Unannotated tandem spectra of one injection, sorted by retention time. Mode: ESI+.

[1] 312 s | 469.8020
114.094 100
268.217 65
228.160 57
324.758 45
207.067 28
149.022 25
209.168 23
212.178 23
371.105 18
425.220 17
341.252 16
268.724 15
435.333 15
333.274 15
204.978 14
167.033 13
268.709 12
326.286 11
297.145 11
397.297 11
440.374 10
100.114 10

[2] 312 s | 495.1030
265.108 100
207.067 77
414.185 46
478.739 38
204.981 34
207.057 32
398.130 31
263.019 30
177.052 28
413.196 28
477.239 28
213.004 28
350.990 24
477.129 23
478.152 23
112.107 22
478.220 22
263.030 21
114.090 20
149.034 19
231.030 18
168.144 17

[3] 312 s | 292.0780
274.099 100
160.065 95
211.001 63
247.087 61
146.061 48
161.068 39
211.145 37
132.050 35
193.140 32
264.110 30
128.049 22
193.132 20
191.116 17
247.104 15
160.050 15
264.126 14
275.091 11
144.047 11
246.098 11
167.017 9
120.047 9
210.177 9

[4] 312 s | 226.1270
196.113 100
211.136 86
210.126 66
157.089 24
197.120 20
184.112 18
182.098 17
210.136 16
183.102 10
154.070 9
144.077 8
170.096 6
181.083 6
168.088 6
115.051 5
126.066 5
185.124 5
123.005 5
122.028 5
185.111 5
195.127 5

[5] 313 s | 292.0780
160.064 100
274.098 71
211.005 71
247.085 67
193.134 63
146.061 55
210.994 45
132.054 44
161.070 34
120.045 31
275.086 30
132.044 28
147.058 27
211.141 26
164.998 25
141.081 23
145.105 22
264.118 21
193.115 19
120.086 18
130.071 17
147.083 17

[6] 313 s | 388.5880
114.091 100
149.024 39
228.164 24
115.094 20
213.199 18
326.277 16
343.310 14
220.186 14
265.105 13
231.022 12
305.107 11
210.146 11
188.056 10
167.041 9
324.242 9
100.120 9
219.045 9
227.183 8
154.963 8
157.048 8
370.284 8
251.099 7

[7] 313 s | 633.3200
264.118 100
379.213 83
321.072 75
351.087 69
317.116 54
610.941 50
133.082 46
257.051 46
289.134 46
512.673 45
358.174 44
616.328 43
310.170 42
207.060 39
118.090 38
300.232 38
456.174 38
265.102 37
498.151 36
323.093 34
489.323 34
595.756 34

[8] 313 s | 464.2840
251.087 100
149.024 100
229.050 80
383.158 52
331.127 50
105.074 45
106.041 43
265.108 42
383.174 40
292.245 40
251.097 38
352.221 38
403.142 36
229.038 35
167.033 33
157.047 29
204.989 29
296.203 28
259.077 27
412.043 27
377.160 26
207.063 23

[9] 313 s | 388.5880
114.093 100
149.025 19
196.171 19
210.146 18
288.170 15
212.182 15
331.177 15
326.284 14
372.117 14
158.126 14
307.163 12
115.099 12
243.162 12
216.072 11
213.186 11
265.115 11
148.118 11
212.173 11
220.105 10
322.271 10
207.069 9
219.042 9

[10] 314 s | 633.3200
616.243 100
221.131 96
244.066 77
556.255 74
207.063 72
616.340 72
542.240 68
357.114 65
333.271 64
561.117 62
440.962 60
351.089 59
232.158 52
505.280 52
588.208 52
134.084 43
396.174 43
404.160 42
313.093 41
266.228 40
522.866 40
340.268 39

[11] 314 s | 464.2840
251.099 100
251.088 41
112.113 29
167.044 29
317.118 29
114.091 28
263.024 28
229.059 26
149.032 26
149.020 25
383.172 23
235.192 21
229.048 20
317.133 20
207.072 20
229.038 19
121.071 18
365.228 18
167.033 17
255.089 17
382.148 17
150.035 16

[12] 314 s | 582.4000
381.305 100
453.350 82
510.389 71
501.371 61
114.094 59
437.837 58
454.332 55
453.846 52
341.241 52
228.164 48
509.878 46
227.175 45
357.286 41
275.204 36
210.153 32
324.761 32
422.353 32
403.800 31
461.849 31
573.902 31
438.330 30
268.212 30

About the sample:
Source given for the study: cover crops
Preparation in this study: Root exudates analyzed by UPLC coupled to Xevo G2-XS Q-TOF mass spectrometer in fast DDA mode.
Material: root exudate
Dataset: CoverCrop RootExudates LCMS/MS DDA
